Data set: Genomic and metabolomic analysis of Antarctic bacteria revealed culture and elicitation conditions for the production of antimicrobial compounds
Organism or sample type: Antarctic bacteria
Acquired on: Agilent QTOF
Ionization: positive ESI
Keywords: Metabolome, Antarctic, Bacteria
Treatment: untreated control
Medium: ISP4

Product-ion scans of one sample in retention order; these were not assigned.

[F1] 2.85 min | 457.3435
peak_mz = 55.0563, 156.1804, 182.1509, 206.0729, 233.1038, 412.2790, 457.3496
height = 1038, 1790, 2505, 1294, 905, 396, 10000

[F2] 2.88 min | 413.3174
peak_mz = 270.2427, 355.3416, 373.1647, 396.3308, 413.3217
height = 1174, 403, 361, 99, 10000

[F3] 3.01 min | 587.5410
peak_mz = 586.4741, 587.4485, 587.5488
height = 72, 771, 10000

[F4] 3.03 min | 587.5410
peak_mz = 192.0413, 587.5494
height = 132, 10000

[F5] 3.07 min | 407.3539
peak_mz = 151.1078, 193.1194, 346.3036, 347.0598, 347.2409, 347.3238, 389.3595, 392.3362, 404.8843, 405.3436
height = 1651, 2483, 10000, 833, 441, 8761, 802, 854, 2266, 654

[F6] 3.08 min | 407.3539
peak_mz = 55.0518, 57.0688, 84.0958, 110.0944, 118.0837, 122.0562, 123.0600, 142.0918, 144.0744, 145.0639, 146.0911, 191.1045, 283.2204, 392.3309
height = 10000, 9453, 3660, 8511, 4204, 2427, 5381, 3904, 2832, 2281, 2742, 4219, 5674, 2374

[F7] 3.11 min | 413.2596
peak_mz = 413.2685
height = 10000

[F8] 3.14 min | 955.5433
peak_mz = 468.4654, 685.3243, 819.8796, 887.5626, 888.5646, 888.6388, 889.5861, 890.5043, 909.5438, 909.5769, 910.5559, 911.5749, 913.1837, 955.5563
height = 808, 391, 241, 4583, 2756, 240, 518, 215, 1937, 1353, 2164, 244, 335, 10000

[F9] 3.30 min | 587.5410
peak_mz = 587.5466, 587.6439, 587.8015, 587.8504
height = 10000, 62, 60, 62

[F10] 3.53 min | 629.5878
peak_mz = 308.2642, 629.5940
height = 118, 10000

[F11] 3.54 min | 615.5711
peak_mz = 117.0907, 126.1310, 403.3023, 598.8785, 606.4420, 615.5761
height = 153, 89, 76, 79, 78, 10000

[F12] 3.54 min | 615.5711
peak_mz = 59.0465, 85.1001, 117.0990, 148.0985, 236.1594, 331.1809, 332.1882, 345.7336, 413.2831, 615.5779
height = 111, 294, 82, 77, 98, 149, 74, 112, 73, 10000

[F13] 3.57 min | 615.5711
peak_mz = 550.9825, 586.4522, 609.5178, 613.0847, 615.5782
height = 105, 53, 73, 158, 10000

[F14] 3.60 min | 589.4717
peak_mz = 338.3486, 405.3234, 521.5925, 573.5125, 589.4772
height = 398, 288, 195, 88, 10000

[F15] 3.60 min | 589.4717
peak_mz = 59.0498, 175.1362, 257.2493, 269.2432, 283.2652, 307.8293, 327.3351, 355.3636, 535.3214, 586.9803, 589.4771
height = 343, 995, 597, 549, 267, 1218, 1022, 1829, 800, 235, 10000

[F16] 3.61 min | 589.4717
peak_mz = 57.0686, 67.0533, 72.0835, 93.0678, 155.1381, 256.2693, 265.1174, 283.2676, 325.2610, 327.3922, 338.3449, 369.3872, 413.3193, 589.4748
height = 4133, 4941, 1233, 1644, 3394, 2325, 2086, 2322, 1196, 2871, 4546, 1248, 1649, 10000

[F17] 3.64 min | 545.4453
peak_mz = 59.0475, 61.0868, 108.0796, 144.1004, 212.2339, 247.2072, 268.2966, 270.2106, 272.2171, 283.2598, 292.1983, 324.3185, 529.4545, 545.4526
height = 1109, 536, 609, 494, 316, 282, 263, 320, 347, 1517, 652, 443, 240, 10000

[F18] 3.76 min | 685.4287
peak_mz = 685.4377
height = 10000

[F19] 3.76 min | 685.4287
peak_mz = 188.0600, 685.4382
height = 65, 10000

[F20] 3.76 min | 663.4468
peak_mz = 57.0704, 307.1165, 327.0758, 383.1388, 384.1407, 439.2021, 440.2026, 495.2660, 496.2707, 497.2663, 551.3254, 552.3301
height = 1118, 268, 631, 1598, 305, 4885, 873, 10000, 3403, 1053, 1880, 959

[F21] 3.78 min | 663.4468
peak_mz = 57.0692, 311.2902, 327.0759, 383.1389, 384.1429, 439.2042, 440.2068, 441.2068, 495.2671, 496.2695, 497.2701, 551.3252, 552.3302, 607.3784
height = 2529, 239, 1093, 1238, 631, 5127, 1666, 247, 10000, 4124, 836, 1687, 920, 329

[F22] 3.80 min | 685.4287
peak_mz = 684.4354, 685.3700, 685.4355, 685.5596, 685.8522
height = 117, 57, 10000, 124, 93

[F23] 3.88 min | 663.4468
peak_mz = 57.0715, 91.0547, 311.2971, 327.0721, 383.1349, 439.2011, 440.2058, 495.2643, 496.2650, 497.2711, 551.3275, 552.3350, 607.4036, 609.4073
height = 2766, 499, 1494, 894, 1912, 4648, 1366, 10000, 4053, 928, 2026, 783, 529, 472

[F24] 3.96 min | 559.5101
peak_mz = 87.0413, 99.1168, 121.0229, 183.0573, 559.5089
height = 1549, 1378, 725, 1736, 10000

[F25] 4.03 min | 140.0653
peak_mz = 52.9993, 56.9406, 57.9354, 58.0654, 80.9918, 81.0546, 85.0815, 85.9335, 94.9960, 96.0775, 98.9194, 98.9667, 114.8729, 140.0677
height = 720, 139, 330, 132, 216, 495, 373, 141, 175, 2281, 269, 256, 292, 10000

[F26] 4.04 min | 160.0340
peak_mz = 56.0544, 74.0944, 84.9601, 85.0261, 92.9385, 101.0626, 103.0388, 116.0460, 117.0481, 118.8988, 119.0632, 132.8854, 134.8883, 160.0369
height = 756, 940, 1057, 707, 2256, 1917, 2253, 10000, 3198, 456, 1069, 912, 482, 4229

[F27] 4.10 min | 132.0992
peak_mz = 58.0656, 59.0694, 62.9278, 63.9294, 64.9285, 71.0753, 89.0354, 92.9027
height = 10000, 1306, 1892, 389, 632, 526, 399, 388

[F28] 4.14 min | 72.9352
peak_mz = 54.9477, 56.9421, 72.9353
height = 4563, 10000, 3664

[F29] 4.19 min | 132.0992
peak_mz = 51.9388, 53.9390, 58.0660, 59.0714, 62.9291, 64.9273, 79.9427
height = 247, 1318, 10000, 1083, 769, 241, 463

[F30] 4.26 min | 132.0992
peak_mz = 51.0227, 53.0031, 56.0490, 58.0659, 59.0681, 77.0382, 79.9394, 89.0363
height = 502, 248, 345, 10000, 1362, 1086, 341, 439
